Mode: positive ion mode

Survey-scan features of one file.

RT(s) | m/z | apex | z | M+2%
1033 | 769.652 | 2.5e1 | - | -
1033 | 764.782 | 1.8e1 | - | -
1033 | 736.525 | 7.4e1 | 1 | -
1033 | 747.509 | 6.9e1 | - | -
1033 | 689.639 | 6.9e1 | - | -
1033 | 753.413 | 6.8e1 | - | -
1033 | 1348.856 | 4.7e1 | - | -
1033 | 778.499 | 3.2e1 | - | -
1033 | 103.958 | 2.2e1 | - | -
1033 | 1074.709 | 1.4e1 | - | -
1034 | 601.516 | 6.9e1 | - | -
1034 | 716.690 | 6.8e1 | - | -
1034 | 665.650 | 6.5e1 | - | -
1034 | 634.855 | 6.4e1 | - | -
1034 | 777.510 | 5.2e1 | - | -
1034 | 494.455 | 5.1e1 | - | -
1034 | 599.506 | 4.3e1 | - | -
1034 | 541.537 | 4.2e1 | - | -
1034 | 724.666 | 3.6e1 | - | -
1034 | 702.395 | 3.4e1 | - | -
1034 | 393.287 | 2.8e1 | - | -
1034 | 313.229 | 2.5e1 | - | -
1034 | 641.557 | 5.6e1 | - | -
1034 | 508.463 | 5.3e1 | - | -
1034 | 720.707 | 4.7e1 | - | -
1034 | 575.394 | 4.2e1 | - | -
1034 | 712.649 | 4.2e1 | - | -
1034 | 726.670 | 3.8e1 | - | -
1035 | 561.490 | 5.8e1 | - | -
1035 | 677.652 | 5.7e1 | - | -
1035 | 707.472 | 3.6e1 | - | -
1035 | 605.887 | 3.3e1 | - | -
1035 | 774.775 | 2.3e1 | - | -
1035 | 1006.716 | 2.2e1 | - | -
1035 | 543.438 | 2.0e1 | - | -
1035 | 553.533 | 6.9e1 | - | -
1035 | 684.621 | 5.8e1 | - | -
1035 | 746.724 | 5.0e1 | - | -
1035 | 406.326 | 4.4e1 | - | -
1035 | 760.726 | 3.2e1 | - | -
1035 | 713.654 | 3.1e1 | - | -
1035 | 495.455 | 3.0e1 | - | -
1035 | 834.708 | 2.3e1 | - | -
1036 | 551.513 | 7.2e1 | - | -
1036 | 572.501 | 6.6e1 | - | -
1036 | 601.526 | 5.9e1 | - | -
1036 | 355.269 | 5.0e1 | - | -
1036 | 326.871 | 3.2e1 | - | -
1036 | 480.436 | 3.2e1 | - | -
1036 | 545.453 | 3.2e1 | - | -
1036 | 479.422 | 2.0e1 | - | -
1036 | 685.173 | 2.0e1 | - | -
1036 | 102.127 | 1.6e1 | - | -
1036 | 614.529 | 7.6e1 | - | -
1036 | 661.612 | 7.4e1 | - | -
1036 | 669.586 | 6.6e1 | - | -
1036 | 575.523 | 5.9e1 | - | -
1036 | 492.435 | 3.8e1 | - | -
1036 | 906.805 | 3.1e1 | - | -
1036 | 727.652 | 2.9e1 | - | -
1036 | 569.454 | 2.6e1 | - | -
1037 | 506.452 | 6.2e1 | - | -
1037 | 547.478 | 5.1e1 | - | -
1037 | 570.468 | 4.7e1 | - | -
1037 | 509.465 | 4.1e1 | - | -
1037 | 521.477 | 3.6e1 | - | -
1037 | 462.842 | 1.8e1 | - | -
1037 | 533.461 | 4.7e1 | - | -
1037 | 518.458 | 4.4e1 | - | -
1037 | 473.336 | 2.2e1 | - | -
1037 | 598.812 | 2.1e1 | - | -
1038 | 549.498 | 7.3e1 | - | -
1038 | 714.657 | 6.1e1 | 1 | -
1038 | 570.571 | 5.1e1 | - | -
1038 | 525.507 | 5.1e1 | - | -
1038 | 559.477 | 4.6e1 | - | -
1038 | 511.482 | 4.3e1 | - | -
1038 | 762.716 | 2.8e1 | - | -
1038 | 681.692 | 2.6e1 | - | -
1038 | 751.723 | 2.2e1 | - | -
1038 | 698.196 | 2.0e1 | - | -
1038 | 419.308 | 1.4e1 | - | -
1038 | 512.500 | 6.9e1 | - | -
1038 | 673.623 | 5.5e1 | - | -
1038 | 685.622 | 4.4e1 | - | -
1038 | 545.469 | 4.3e1 | - | -
1038 | 870.747 | 3.3e1 | - | -
1038 | 504.436 | 3.0e1 | - | -
1038 | 773.760 | 2.8e1 | - | -
1038 | 686.191 | 1.7e1 | - | -
1039 | 663.634 | 7.0e1 | - | -
1039 | 520.471 | 6.1e1 | - | -
1039 | 583.583 | 6.1e1 | - | -
1039 | 687.625 | 5.6e1 | - | -
1039 | 758.721 | 3.9e1 | - | -
1039 | 684.195 | 3.4e1 | - | -
1039 | 243.935 | 1.4e1 | - | -
1039 | 637.618 | 7.3e1 | - | -
1039 | 556.562 | 6.1e1 | - | -
1039 | 597.602 | 6.1e1 | - | -
1039 | 689.645 | 5.3e1 | - | -
1039 | 484.479 | 4.5e1 | - | -
1039 | 542.551 | 4.0e1 | - | -
1039 | 513.516 | 2.8e1 | - | -
1040 | 645.589 | 7.7e1 | - | -
1040 | 684.614 | 7.1e1 | - | -
1040 | 657.583 | 6.6e1 | - | -
1040 | 611.615 | 6.4e1 | - | -
1040 | 629.560 | 6.1e1 | - | -
1040 | 469.912 | 5.7e1 | - | -
1040 | 682.601 | 5.3e1 | - | -
1040 | 627.538 | 4.9e1 | - | -
1040 | 514.517 | 4.1e1 | - | -
1040 | 401.928 | 3.9e1 | - | -
1040 | 505.433 | 3.6e1 | - | -
1040 | 727.684 | 2.6e1 | - | -
1040 | 493.436 | 2.0e1 | - | -
1040 | 702.846 | 7.0e1 | - | -
1040 | 671.599 | 6.2e1 | - | -
1040 | 694.700 | 5.4e1 | - | -
1040 | 679.669 | 5.2e1 | - | -
1040 | 732.715 | 4.7e1 | - | -
1040 | 757.690 | 2.8e1 | - | -
1040 | 1042.783 | 2.0e1 | - | -
1041 | 569.562 | 6.1e1 | - | -
1041 | 655.582 | 5.6e1 | - | -
1041 | 587.503 | 5.4e1 | - | -
1041 | 355.275 | 4.8e1 | - | -
1041 | 544.471 | 4.7e1 | - | -
1041 | 699.632 | 4.6e1 | - | -
1041 | 605.887 | 3.6e1 | - | -
1041 | 938.754 | 3.2e1 | - | -
1041 | 326.867 | 3.0e1 | - | -
1041 | 486.480 | 2.4e1 | - | -
1041 | 700.647 | 7.0e1 | - | -
1041 | 716.678 | 6.9e1 | - | -
1041 | 655.572 | 4.9e1 | - | -
1041 | 102.091 | 2.2e1 | - | -
1042 | 615.539 | 6.6e1 | - | -
1042 | 570.580 | 5.8e1 | - | -
1042 | 742.690 | 4.1e1 | - | -
1042 | 756.697 | 3.6e1 | - | -
1042 | 400.312 | 2.6e1 | - | -
1042 | 197.968 | 2.0e1 | - | -
1042 | 702.656 | 6.9e1 | - | -
1042 | 743.490 | 4.2e1 | - | -
1042 | 478.424 | 3.1e1 | - | -
1042 | 466.302 | 2.9e1 | - | -
1042 | 585.595 | 2.8e1 | - | -
1042 | 938.737 | 2.7e1 | - | -
1042 | 803.755 | 1.5e1 | - | -
1043 | 500.502 | 3.1e1 | - | -
1043 | 501.382 | 2.2e1 | - | -
1043 | 619.413 | 2.1e1 | - | -
1043 | 659.606 | 6.7e1 | - | -
1043 | 586.517 | 6.4e1 | - | -
1043 | 675.638 | 5.9e1 | - | -
1043 | 726.664 | 4.0e1 | - | -
1043 | 146.976 | 3.2e1 | - | -
1043 | 513.502 | 3.0e1 | - | -
1043 | 583.463 | 2.5e1 | - | -
1043 | 217.103 | 1.8e1 | - | -
1043 | 1142.706 | 1.5e1 | - | -
1043 | 408.350 | 1.3e1 | - | -
1044 | 560.506 | 7.6e1 | - | -
1044 | 686.635 | 7.5e1 | - | -
1044 | 668.610 | 7.3e1 | - | -
1044 | 532.464 | 6.4e1 | - | -
1044 | 338.338 | 4.7e1 | - | -
1044 | 764.499 | 4.1e1 | - | -
1044 | 504.431 | 3.0e1 | - | -
1044 | 571.591 | 2.7e1 | - | -
1044 | 614.545 | 7.4e1 | - | -
1044 | 628.554 | 7.0e1 | - | -
1044 | 546.481 | 6.6e1 | - | -
1044 | 583.572 | 5.6e1 | - | -
1044 | 573.492 | 5.3e1 | - | -
1044 | 703.655 | 4.6e1 | - | -
1044 | 533.464 | 3.9e1 | - | -
1044 | 766.705 | 2.6e1 | - | -
1044 | 464.418 | 2.5e1 | - | -
1044 | 352.346 | 2.5e1 | - | -
1044 | 136.017 | 1.7e1 | - | -
1044 | 149.925 | 1.7e1 | - | -
1045 | 740.668 | 3.0e1 | - | -
1045 | 629.551 | 6.6e1 | - | -
1045 | 770.818 | 6.5e1 | - | -
1045 | 547.478 | 5.2e1 | - | -
1045 | 537.894 | 3.2e1 | - | -
1045 | 452.406 | 2.6e1 | - | -
1046 | 684.619 | 6.7e1 | - | -
1046 | 715.669 | 4.0e1 | - | -
1046 | 777.542 | 3.2e1 | - | -
1046 | 483.456 | 2.4e1 | - | -
1046 | 754.668 | 2.3e1 | - | -
1046 | 494.454 | 5.7e1 | - | -
1046 | 129.984 | 4.8e1 | - | -
1046 | 528.520 | 4.4e1 | - | -
1046 | 480.434 | 4.1e1 | - | -
1046 | 625.507 | 4.1e1 | - | -
